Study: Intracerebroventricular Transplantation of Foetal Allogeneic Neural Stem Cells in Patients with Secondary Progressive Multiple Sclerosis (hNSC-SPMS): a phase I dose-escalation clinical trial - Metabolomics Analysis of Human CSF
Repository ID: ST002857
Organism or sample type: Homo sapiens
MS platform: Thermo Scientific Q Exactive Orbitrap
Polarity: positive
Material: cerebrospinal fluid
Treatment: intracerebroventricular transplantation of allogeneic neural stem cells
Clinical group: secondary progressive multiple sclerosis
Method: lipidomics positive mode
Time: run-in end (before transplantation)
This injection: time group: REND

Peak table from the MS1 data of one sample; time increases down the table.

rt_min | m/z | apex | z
2.68 | 448.270 | 1.4e4 | -
2.70 | 419.316 | 1.1e5 | 1
2.70 | 368.425 | 4.4e4 | -
2.70 | 781.189 | 2.8e4 | -
2.70 | 441.297 | 2.6e4 | -
2.72 | 598.200 | 1.7e4 | -
2.72 | 477.369 | 1.7e4 | -
2.76 | 614.164 | 1.5e4 | -
2.76 | 359.120 | 1.5e4 | -
2.78 | 762.180 | 1.2e5 | 1
2.78 | 366.373 | 8.9e4 | 1
2.78 | 433.332 | 3.8e4 | -
2.78 | 507.286 | 1.2e4 | -
2.78 | 327.253 | 9.9e3 | -
2.81 | 716.229 | 3.1e4 | -
2.83 | 892.278 | 4.7e4 | 1
2.83 | 891.278 | 4.6e4 | -
2.83 | 850.251 | 4.2e4 | -
2.83 | 852.251 | 1.9e4 | -
2.83 | 154.098 | 1.6e4 | -
2.83 | 379.131 | 1.1e4 | -
2.83 | 158.154 | 9.9e3 | -
2.85 | 340.358 | 3.4e4 | -
2.85 | 157.097 | 1.3e4 | -
2.87 | 447.347 | 1.5e5 | 1
2.87 | 505.400 | 3.8e4 | -
2.87 | 469.329 | 2.8e4 | -
2.87 | 445.234 | 1.5e4 | -
2.87 | 614.484 | 1.5e4 | -
2.89 | 203.093 | 2.1e4 | -
2.89 | 425.363 | 2.0e4 | -
2.89 | 474.268 | 1.7e4 | -
2.89 | 556.443 | 1.2e4 | -
2.91 | 461.362 | 1.7e4 | -
2.91 | 597.011 | 1.4e4 | -
2.91 | 672.244 | 1.2e4 | -
2.94 | 721.507 | 2.1e5 | 1
2.94 | 663.454 | 2.0e5 | 1
2.94 | 341.001 | 2.3e4 | -
2.94 | 186.086 | 1.7e4 | -
